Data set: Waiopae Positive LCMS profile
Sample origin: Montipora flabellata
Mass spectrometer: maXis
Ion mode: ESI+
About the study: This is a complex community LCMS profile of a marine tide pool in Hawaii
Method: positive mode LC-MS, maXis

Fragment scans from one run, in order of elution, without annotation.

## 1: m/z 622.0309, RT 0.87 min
strong (>30%): 622.036
medium (5-30%): 151.003 245.937 309.972 331.961 393.983 414.980 476.007 527.988 558.023

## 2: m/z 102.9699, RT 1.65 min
strong (>30%): 75.943 79.019 84.959 85.948 88.024 97.025 102.972

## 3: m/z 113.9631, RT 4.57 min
strong (>30%): 108.014 113.962

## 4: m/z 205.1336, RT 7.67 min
strong (>30%): 108.047 205.133
medium (5-30%): 187.125
weak (<5%): 118.087 169.190

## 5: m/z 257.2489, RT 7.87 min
strong (>30%): 257.250
medium (5-30%): 83.084 85.098 89.061 93.067 103.075 117.091 149.133
weak (<5%): 113.096 139.112

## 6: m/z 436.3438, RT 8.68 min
strong (>30%): 81.070 149.023 167.037 167.046 249.121 279.149 391.282
medium (5-30%): 101.064 136.023 172.052

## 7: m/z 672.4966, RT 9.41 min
strong (>30%): 389.290 430.308 431.315 544.378 672.504
medium (5-30%): 135.080 232.132 422.346 503.344 545.375

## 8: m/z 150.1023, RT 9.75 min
strong (>30%): 109.046 109.077 150.106
medium (5-30%): 110.916 133.071
